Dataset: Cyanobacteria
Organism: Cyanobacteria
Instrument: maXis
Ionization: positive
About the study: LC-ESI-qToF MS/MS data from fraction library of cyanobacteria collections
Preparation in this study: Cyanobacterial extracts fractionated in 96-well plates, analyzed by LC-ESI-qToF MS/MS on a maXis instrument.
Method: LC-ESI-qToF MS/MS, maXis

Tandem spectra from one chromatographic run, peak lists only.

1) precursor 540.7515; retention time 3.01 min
#Peak m/z;intensity
150.092;100.0
529.762;65.6
478.193;53.0
331.116;51.2
317.121;48.8
405.662;40.5
441.219;39.1
530.260;35.8
114.091;35.4
308.124;34.4
314.139;33.5
515.770;32.6
151.097;30.2
487.164;30.2
444.159;29.8
513.180;28.4
530.625;28.4
530.755;28.4
496.059;27.9
266.090;27.4
356.180;27.4
326.126;26.5

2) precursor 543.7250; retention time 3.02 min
#Peak m/z;intensity
543.728;100.0
541.256;12.9
541.741;11.6
478.194;10.6
542.200;10.5
540.758;9.8
308.127;9.4
150.092;8.5
478.696;6.6
475.231;5.3
142.086;5.1
517.779;5.0
541.192;4.8
539.693;4.6
497.201;4.4
299.116;4.2
526.751;4.2
258.152;3.9
406.655;3.7
529.765;3.7
536.227;3.7
140.074;3.7

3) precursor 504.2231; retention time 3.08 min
#Peak m/z;intensity
501.718;100.0
501.213;51.7
502.218;48.5
150.088;26.2
372.143;12.0
332.113;10.6
346.654;9.9
134.060;9.8
113.069;9.4
354.128;9.4
298.084;9.1
294.125;9.0
233.086;8.8
356.116;8.8
460.178;8.8
404.214;8.6
142.126;8.3
429.174;8.3
137.096;8.2
308.128;8.2
442.673;8.2
498.238;8.2

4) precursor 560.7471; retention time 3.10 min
#Peak m/z;intensity
558.243;100.0
557.737;84.4
558.743;26.5
560.749;21.4
478.702;15.2
308.124;13.3
150.091;12.8
492.713;12.1
559.243;11.4
552.252;11.3
492.218;10.2
309.128;10.1
557.234;10.0
416.108;8.7
393.659;8.6
465.144;8.6
471.694;8.2
479.218;8.2
380.655;7.7
415.670;7.7
489.233;7.7
553.768;7.7

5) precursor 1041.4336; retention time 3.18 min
#Peak m/z;intensity
1026.531;100.0
1027.529;61.0
1023.415;36.6
1021.419;32.5
243.111;21.2
490.264;19.1
1028.538;18.5
439.252;17.5
1024.426;17.2
1022.424;14.1
308.154;13.7
420.191;11.7
167.080;10.2
324.194;9.6
469.099;9.1
196.135;8.8
468.091;8.6
325.187;8.4
440.260;8.3
168.134;8.1
326.157;7.6
782.289;7.6

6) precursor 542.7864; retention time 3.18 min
#Peak m/z;intensity
540.190;100.0
150.093;65.0
540.694;61.7
281.100;32.5
539.189;32.1
540.619;32.1
519.224;30.5
142.085;29.2
498.557;29.2
458.859;28.0
532.189;28.0
308.130;27.2
519.492;26.7
437.214;25.9
179.077;25.1
450.131;25.1
509.159;24.3
541.174;24.3
92.049;23.5
156.099;23.5
170.099;23.5
242.007;23.5

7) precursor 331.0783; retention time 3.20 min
#Peak m/z;intensity
331.079;100.0
274.009;15.0
276.007;11.7
277.010;2.7
329.171;2.2
287.015;2.0
235.124;1.9
195.094;1.8
135.082;1.7
275.016;1.7
196.095;1.6
154.070;1.3
159.045;1.3
291.125;1.2
109.104;1.2
247.133;1.2
95.042;1.1
182.062;1.1
260.992;1.1
321.984;1.1
105.069;1.1
202.093;1.1

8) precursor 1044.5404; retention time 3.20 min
#Peak m/z;intensity
420.190;100.0
1026.528;96.6
243.112;60.1
196.132;54.4
1027.530;50.8
150.090;41.8
168.136;33.7
324.189;30.3
1028.533;28.8
244.117;24.9
490.267;21.7
215.116;20.0
1024.407;18.3
308.156;16.6
197.136;16.4
421.195;16.4
439.249;16.4
422.195;13.0
472.258;13.0
213.159;11.7
503.232;11.3
242.899;10.9

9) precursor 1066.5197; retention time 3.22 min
#Peak m/z;intensity
1066.517;100.0
1063.406;10.2
1048.490;9.9
781.093;8.9
243.117;8.6
574.216;8.6
860.345;7.9
893.284;7.7
236.013;7.4
568.711;7.4
873.208;7.4
244.117;7.2
1011.158;7.2
355.152;7.0
541.737;7.0
674.668;7.0
799.344;7.0
1022.494;7.0
347.193;6.7
660.306;6.7
208.004;6.5
409.244;6.5

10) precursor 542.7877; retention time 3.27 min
#Peak m/z;intensity
542.790;100.0
150.090;63.1
168.100;52.1
440.252;46.1
454.247;33.4
454.747;25.2
531.768;24.6
540.693;23.1
140.105;22.2
441.744;22.0
440.750;21.7
196.131;17.8
382.220;17.7
532.272;17.7
281.193;15.4
441.246;15.1
541.260;14.3
308.115;14.1
533.785;14.1
540.774;12.7
420.190;12.4
215.112;12.2

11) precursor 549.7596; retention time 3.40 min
#Peak m/z;intensity
549.764;100.0
381.674;19.0
484.224;17.8
186.086;15.7
150.091;14.1
526.246;11.7
543.857;11.4
321.653;11.2
169.032;11.0
267.242;11.0
123.912;10.8
543.257;10.6
336.166;10.3
523.014;10.3
538.822;10.1
354.263;9.9
395.658;9.9
543.767;9.9
264.044;9.7
418.683;9.7
508.716;9.7
308.120;9.5

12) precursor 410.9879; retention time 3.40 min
#Peak m/z;intensity
410.987;100.0
408.988;47.0
353.916;35.8
351.918;22.4
355.912;12.3
355.989;9.7
366.920;9.2
352.923;7.4
193.058;7.2
328.204;7.2
140.963;7.0
305.139;7.0
165.093;6.8
136.977;6.7
340.901;6.6
354.915;6.5
274.000;6.2
313.185;6.2
131.053;6.1
314.098;6.1
321.374;6.1
355.058;6.1

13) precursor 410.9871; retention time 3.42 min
#Peak m/z;intensity
410.987;100.0
408.987;40.0
355.917;35.2
353.922;29.5
351.918;18.1
184.920;10.0
202.077;9.5
203.105;9.2
385.672;9.2
370.850;9.0
367.938;8.7
345.888;8.6
205.124;8.4
320.932;8.1
338.897;7.9
367.252;7.9
385.336;7.9
177.099;7.7
242.125;7.7
350.039;7.6
145.098;7.3
371.146;7.1

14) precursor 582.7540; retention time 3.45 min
#Peak m/z;intensity
582.752;100.0
142.084;36.4
568.754;34.0
196.133;31.5
580.780;27.5
168.135;27.1
488.718;25.3
384.211;21.4
579.808;20.7
569.266;20.5
568.270;18.1
488.208;17.5
502.184;17.0
572.756;16.8
511.212;16.6
497.223;16.1
489.211;15.9
567.755;15.9
445.670;15.7
561.261;15.5
512.710;15.3
532.720;15.1

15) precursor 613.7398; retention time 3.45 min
#Peak m/z;intensity
610.732;100.0
613.740;71.2
611.229;48.4
531.185;29.2
610.237;26.0
611.731;23.4
531.693;15.3
612.227;14.0
609.740;13.7
533.697;11.9
603.737;11.9
244.014;11.5
604.231;11.1
243.027;10.5
604.290;10.0
538.175;9.9
533.178;9.2
500.195;8.6
282.132;7.8
337.653;7.5
602.745;7.5
522.682;7.3

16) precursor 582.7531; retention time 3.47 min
#Peak m/z;intensity
582.753;100.0
196.131;59.9
567.752;52.0
384.206;49.6
573.259;48.8
488.244;47.3
568.756;46.9
489.210;44.9
168.139;44.5
142.087;39.8
580.791;39.0
580.292;38.2
560.739;34.7
533.722;31.5
197.094;30.7
504.210;30.3
563.272;29.9
579.266;29.9
197.138;29.5
579.362;29.1
438.251;28.8
466.096;27.2

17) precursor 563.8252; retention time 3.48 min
#Peak m/z;intensity
563.828;100.0
558.749;20.6
556.806;19.9
196.132;18.9
557.307;17.8
555.314;12.2
168.135;10.6
542.331;10.6
468.266;10.4
543.326;9.7
561.268;9.2
560.737;8.8
518.751;7.5
132.115;7.1
529.330;7.1
102.074;6.9
107.045;6.8
170.093;6.8
419.247;6.8
346.217;6.7
173.096;6.5
243.117;6.5

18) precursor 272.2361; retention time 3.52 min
#Peak m/z;intensity
272.236;100.0
160.113;5.9
216.177;5.1
146.097;4.7
270.225;3.9
270.278;3.7
151.110;3.1
174.128;3.0
161.112;2.8
158.038;2.6
175.144;2.5
182.138;2.5
203.063;2.5
124.114;2.3
115.080;2.2
209.106;2.2
235.992;2.2
163.069;2.2
185.067;2.2
186.192;2.2
202.164;2.2
203.165;2.1

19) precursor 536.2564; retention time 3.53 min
#Peak m/z;intensity
536.258;100.0
520.246;6.8
339.133;6.3
527.220;6.2
534.319;5.7
308.125;5.5
527.269;5.3
529.262;5.3
507.505;5.2
184.172;5.0
211.070;5.0
432.128;5.0
144.050;5.0
271.250;4.8
269.133;4.7
407.707;4.7
533.250;4.7
528.990;4.5
530.255;4.5
534.372;4.5
217.098;4.4
383.716;4.4

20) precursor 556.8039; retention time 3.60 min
#Peak m/z;intensity
556.802;100.0
196.132;46.7
150.090;39.6
468.265;31.9
454.267;24.7
168.139;23.6
468.766;17.4
454.772;15.0
469.266;11.3
281.218;10.3
215.117;9.9
197.135;9.1
360.186;8.7
543.826;8.5
420.190;8.0
151.094;7.3
215.137;7.3
295.163;7.1
326.144;6.7
542.801;6.5
459.763;5.8
543.310;5.3

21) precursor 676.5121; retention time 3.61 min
#Peak m/z;intensity
676.513;100.0
674.383;15.1
610.191;11.7
631.232;11.5
547.832;10.7
212.220;10.5
530.458;10.5
222.104;10.3
525.763;10.3
273.164;9.5
544.228;9.5
213.166;9.3
140.069;8.9
191.033;8.9
347.230;8.9
563.748;8.9
661.755;8.9
319.219;8.7
281.978;8.5
323.161;8.5
497.355;8.5
523.301;8.3

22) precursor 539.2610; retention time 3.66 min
#Peak m/z;intensity
536.254;100.0
537.259;61.6
536.758;59.0
539.264;49.5
184.164;23.4
527.245;17.1
366.177;15.0
396.714;15.0
237.033;14.5
340.141;13.9
268.135;13.7
395.047;13.0
352.143;12.6
456.067;12.6
497.714;12.1
150.087;11.9
295.208;11.9
225.115;11.7
339.137;11.7
54.968;11.5
203.098;11.3
354.173;11.3

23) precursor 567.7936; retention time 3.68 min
#Peak m/z;intensity
196.132;100.0
556.804;66.9
168.137;48.4
557.304;46.7
197.133;26.3
309.216;22.7
567.796;18.7
150.090;18.0
557.805;15.7
468.264;12.0
542.812;11.6
558.303;11.3
281.220;11.0
525.229;9.2
468.764;8.8
420.188;8.6
454.259;8.5
169.143;7.9
525.735;7.0
310.218;6.5
548.293;6.5
558.790;6.5

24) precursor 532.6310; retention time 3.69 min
#Peak m/z;intensity
498.607;100.0
530.273;52.1
264.140;50.0
308.129;50.0
499.102;49.3
150.089;48.6
107.051;41.8
455.094;41.8
359.331;40.4
502.111;40.4
430.503;39.7
403.342;38.4
191.099;37.7
306.151;37.7
366.167;37.0
330.099;36.3
330.139;36.3
500.112;36.3
375.186;35.6
408.188;35.6
467.022;35.6
303.996;34.9

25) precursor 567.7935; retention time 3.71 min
#Peak m/z;intensity
556.805;100.0
557.308;74.0
196.132;71.2
168.135;50.6
557.805;47.6
150.090;29.4
309.215;25.6
197.134;25.2
567.799;21.6
468.766;19.8
420.185;16.1
525.240;14.9
543.307;14.7
558.315;13.9
381.206;12.6
558.800;12.3
454.764;12.0
243.112;11.3
534.639;10.2
282.222;10.1
167.086;9.6
468.269;9.4

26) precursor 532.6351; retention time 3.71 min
#Peak m/z;intensity
498.601;100.0
150.090;69.9
499.102;67.5
389.174;46.4
308.125;45.0
499.594;45.0
279.144;41.6
529.275;39.2
321.153;35.9
232.115;31.1
103.055;28.7
486.104;27.3
319.133;25.8
235.072;25.4
515.273;25.4
520.755;24.9
151.096;24.4
306.061;24.4
364.199;24.4
365.013;24.4
353.165;23.9
407.191;23.4

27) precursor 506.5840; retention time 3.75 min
#Peak m/z;intensity
150.090;100.0
405.741;80.2
212.163;78.4
419.736;63.7
406.243;53.6
184.168;47.0
268.130;41.0
503.293;28.2
170.092;27.6
215.118;27.4
420.234;25.6
479.286;25.4
224.101;24.5
269.128;24.5
151.096;22.2
295.167;21.3
494.278;18.8
313.209;16.8
480.282;15.5
298.149;15.2
504.290;13.5
420.189;13.3

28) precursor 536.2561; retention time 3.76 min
#Peak m/z;intensity
536.256;100.0
308.127;15.2
150.090;13.3
309.130;5.6
529.760;4.7
353.164;4.6
477.727;3.5
498.242;3.3
520.245;3.2
151.096;3.1
302.152;3.1
375.183;3.0
215.116;2.9
521.256;2.9
445.202;2.9
499.610;2.8
376.184;2.7
398.681;2.7
528.267;2.7
389.183;2.6
408.193;2.6
325.153;2.5

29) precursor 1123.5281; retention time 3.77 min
#Peak m/z;intensity
1033.496;100.0
1077.527;79.1
1034.506;68.5
1078.518;53.1
1112.611;33.5
1079.528;28.0
420.187;23.6
1055.554;22.7
196.136;19.1
744.373;16.4
1056.548;16.2
309.217;15.1
1035.519;14.0
1080.547;14.0
324.167;13.3
646.656;13.1
594.205;12.9
243.110;12.4
723.252;11.6
765.318;11.6
1029.629;11.6
150.103;11.3

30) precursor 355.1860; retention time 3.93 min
#Peak m/z;intensity
355.186;100.0
295.162;15.3
233.202;14.1
245.085;13.4
344.150;13.2
289.962;11.5
313.005;11.3
149.093;11.1
300.919;11.1
238.085;10.9
334.945;10.9
258.120;10.7
294.904;10.7
255.062;10.3
268.983;10.3
297.044;10.3
287.071;10.1
299.057;10.1
220.933;9.9
127.080;9.6
353.267;9.6
197.021;9.4
